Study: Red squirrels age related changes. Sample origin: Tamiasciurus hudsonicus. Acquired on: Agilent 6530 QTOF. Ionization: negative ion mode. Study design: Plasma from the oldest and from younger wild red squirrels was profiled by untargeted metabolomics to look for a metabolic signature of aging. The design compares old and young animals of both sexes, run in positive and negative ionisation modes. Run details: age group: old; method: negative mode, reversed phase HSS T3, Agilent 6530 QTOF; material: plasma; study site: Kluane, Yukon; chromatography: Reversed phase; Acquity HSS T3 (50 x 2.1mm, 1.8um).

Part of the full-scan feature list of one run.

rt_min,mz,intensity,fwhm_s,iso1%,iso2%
20.74,288.620,5.4e3,207,-,-
20.76,367.246,1.6e3,6,25,-
20.76,377.198,1.6e3,7,-,-
20.78,471.244,3.0e3,13,-,-
20.79,255.197,1.7e3,5,-,-
20.80,441.208,1.6e3,5,-,-
20.81,315.198,9.8e3,4,24,-
20.81,293.212,7.6e3,5,22,-
20.81,383.185,2.1e3,5,40,-
20.81,381.230,1.7e3,7,-,-
20.82,307.192,2.2e3,4,22,-
20.82,383.188,1.9e3,5,-,-
20.83,257.212,3.2e3,4,18,-
20.83,444.333,3.1e3,4,-,-
20.83,345.099,2.7e3,5,17,-
20.84,417.226,1.9e3,6,-,-
20.84,604.327,1.5e3,11,-,-
20.86,253.181,2.8e3,5,22,-
20.87,269.212,3.3e3,11,20,-
20.88,351.231,7.9e3,5,-,-
20.88,383.241,6.7e3,3,18,-
20.88,353.228,2.6e3,5,27,-
20.88,451.229,1.6e3,4,-,-
20.89,365.233,2.5e3,5,30,-
20.89,353.230,2.1e3,7,34,-
20.90,376.194,3.2e3,4,-,-
20.90,221.946,2.7e3,476,-,-
20.91,110.976,1.8e3,246,-,-
20.92,377.200,1.6e3,6,-,-
20.94,561.269,1.7e3,6,-,-
20.96,517.374,2.6e3,4,24,-
20.97,481.273,2.2e3,4,34,-
20.97,513.284,1.7e3,5,44,-
20.98,329.233,2.6e3,4,23,-
21.00,102.956,2.3e3,151,-,-
21.01,241.180,1.0e4,4,15,-
21.01,291.196,6.8e3,4,20,-
21.01,164.926,2.0e3,101,-,-
21.02,313.181,9.2e3,4,23,-
21.02,313.234,8.7e3,5,19,-
21.02,381.168,2.9e3,4,20,-
21.02,381.223,1.6e3,4,-,-
21.04,289.122,1.7e3,42,-,-
21.04,604.326,1.6e3,7,54,-
21.06,335.220,2.3e3,5,-,-
21.06,301.157,1.9e3,18,-,-
21.07,129.936,1.8e3,59,-,-
21.07,385.202,1.5e3,7,-,-
21.08,361.224,4.4e3,5,23,-
21.08,367.247,1.9e3,6,-,-
21.08,243.197,1.6e3,3,-,-
21.09,523.327,1.4e3,5,37,-
21.10,602.309,2.1e3,4,-,-
21.10,475.240,1.7e3,5,-,-
21.10,473.276,6.1e3,4,26,-
21.10,376.226,4.5e3,6,-,-
21.10,242.944,1.9e3,43,-,-
21.10,913.478,1.6e3,4,57,-
21.11,379.249,4.6e3,4,29,-
21.12,413.253,2.4e3,6,-,-
21.13,405.240,2.4e3,4,-,-
21.13,173.926,2.1e3,36,-,-
21.14,291.197,5.2e3,4,18,-
21.14,415.270,3.3e3,3,31,-
21.14,377.264,2.1e3,12,-,-
21.15,313.237,4.6e3,6,-,-
21.15,361.205,2.3e3,3,39,-
21.16,335.223,3.8e3,9,-,-
21.16,329.190,1.9e3,5,26,-
21.17,467.226,2.6e3,4,34,-
21.17,337.236,2.4e3,11,26,-
21.19,295.226,3.1e3,5,21,-
21.19,381.229,2.3e3,4,36,-
21.20,571.421,3.6e3,4,45,10
21.20,421.259,3.2e3,5,-,-
21.20,610.304,2.9e3,4,44,15
21.20,453.188,2.2e3,5,-,-
21.21,635.428,2.1e3,3,-,-
21.22,385.200,6.5e3,5,30,-
21.22,297.206,2.8e3,5,-,-
21.22,363.218,2.5e3,6,31,-
21.23,376.208,2.8e3,7,-,-
21.23,393.264,2.4e3,4,27,-
21.23,375.194,1.7e3,4,-,-
21.24,269.212,5.5e3,15,-,-
21.24,595.382,5.0e3,5,33,-
21.24,331.193,3.0e3,4,25,-
21.24,467.293,1.7e3,3,-,-
21.24,242.945,1.6e3,5,-,-
21.25,477.320,4.2e3,3,40,-
21.25,377.256,2.2e3,10,-,-
21.25,753.405,1.8e3,7,46,-
21.25,305.181,2.7e3,4,-,-
21.26,488.259,1.8e3,4,-,-
21.26,405.251,1.7e3,5,-,-
21.26,403.236,1.6e3,6,-,-
21.26,342.208,1.5e3,3,-,-
21.27,593.369,9.7e3,6,35,-
21.27,458.312,5.4e3,5,24,-
21.27,452.279,1.9e3,4,-,-
21.27,241.179,1.8e3,6,-,-
21.28,241.181,2.2e3,4,-,-
21.28,289.122,1.5e3,41,-,-
21.29,351.230,9.4e3,4,19,36
21.29,697.380,4.7e3,5,40,16
21.29,584.355,4.1e3,5,39,13
21.29,373.212,2.1e3,6,-,-
21.30,307.189,5.9e3,4,23,-
21.30,291.196,5.8e3,5,20,-
21.30,333.200,5.0e3,2,18,-
21.30,383.241,4.7e3,4,27,-
21.30,375.199,1.8e3,6,-,-
21.30,229.181,3.6e3,4,-,-
21.31,387.311,4.6e3,4,29,-
21.31,361.202,3.2e3,4,17,-
21.31,329.189,2.6e3,4,24,-
21.34,639.469,1.9e3,3,-,-
21.35,509.276,2.3e3,3,32,-
21.35,343.248,1.6e3,4,-,-
21.35,323.107,5.1e3,18,17,-
21.35,389.270,4.7e3,4,30,-
21.35,524.300,2.4e3,4,35,-
21.36,401.125,2.4e3,17,-,-
21.37,553.283,2.5e3,13,36,-
21.37,395.201,2.2e3,3,-,-
21.37,297.203,1.7e3,5,-,-
21.38,163.897,2.5e3,21,-,-
21.38,325.105,2.2e3,16,-,-
21.38,395.108,1.8e3,12,-,-
21.40,536.301,6.0e3,4,34,-
21.40,119.908,2.1e3,28,-,-
21.40,323.220,1.5e3,5,-,-
21.40,207.837,1.5e3,16,-,-
21.40,485.260,8.4e3,14,33,12
21.40,560.301,1.8e3,4,46,-
21.41,512.301,8.7e3,4,26,8
21.41,502.270,1.9e3,3,37,40
21.42,173.926,2.2e3,18,-,-
21.42,582.341,1.7e3,8,-,-
21.43,205.840,1.6e3,16,-,-
21.44,509.279,2.0e3,4,35,-
21.45,593.370,7.5e3,4,37,16
21.45,269.212,4.8e3,4,-,-
21.45,241.181,2.4e3,4,-,-
21.45,248.961,1.9e3,39,-,-
21.45,268.193,1.6e3,3,-,-
21.46,333.197,3.7e3,7,-,-
21.46,289.119,1.6e3,11,-,-
21.46,307.206,1.5e3,5,-,-
21.46,431.204,1.5e3,4,-,-
21.50,349.234,2.4e3,7,-,-
21.50,129.937,1.9e3,35,-,-
21.52,637.359,1.8e3,5,57,-
21.52,319.226,1.7e3,7,-,-
21.52,283.228,1.6e3,10,-,-
21.53,435.275,4.2e3,4,32,-
21.53,511.290,1.9e3,4,-,-
21.53,451.305,1.8e3,7,-,-
21.53,355.243,1.7e3,5,-,-
21.54,317.211,5.4e3,6,20,-
21.54,299.222,2.8e3,4,15,-
21.54,394.259,2.4e3,5,-,-
21.54,307.201,2.2e3,4,21,-
21.54,387.238,2.1e3,4,-,-
21.54,385.204,1.6e3,5,-,-
21.55,410.196,2.5e3,8,39,-
21.55,505.339,1.8e3,3,-,-
21.55,569.293,1.5e3,3,-,-
21.55,775.389,4.5e3,7,49,-
21.56,269.212,5.0e3,4,24,-
21.57,347.203,3.7e3,3,-,-
21.57,349.218,1.8e3,2,-,-
21.58,369.179,1.5e3,3,-,-
21.59,514.272,3.6e3,3,-,-
21.59,420.094,3.0e3,4,41,-
21.59,613.440,2.1e3,3,46,-
21.59,423.273,2.1e3,10,-,-
21.59,425.187,1.7e3,4,-,-
21.60,569.406,6.2e3,3,33,11
21.60,353.192,6.2e3,5,-,-
21.60,395.157,4.6e3,3,-,-
21.60,431.206,3.5e3,3,27,-
21.60,477.319,2.7e3,4,-,-
21.60,467.296,2.6e3,4,-,-
21.60,378.153,2.6e3,3,-,-
21.60,414.127,2.1e3,10,-,-
21.60,355.189,2.0e3,7,-,-
21.60,774.530,1.8e3,3,66,-
21.60,479.272,1.5e3,5,51,-
21.60,337.238,9.4e3,4,21,-
21.60,329.190,6.8e3,4,20,-
21.60,393.142,2.1e3,8,-,-
21.60,307.215,1.6e3,3,-,-
21.61,361.201,4.5e3,8,-,-
21.61,553.411,2.6e3,4,35,-
21.62,405.261,3.0e3,3,-,-
21.63,577.408,2.6e3,4,-,-
21.63,136.892,1.8e3,90,-,-
21.65,580.288,5.7e3,4,29,-
21.65,570.258,1.9e3,4,39,45
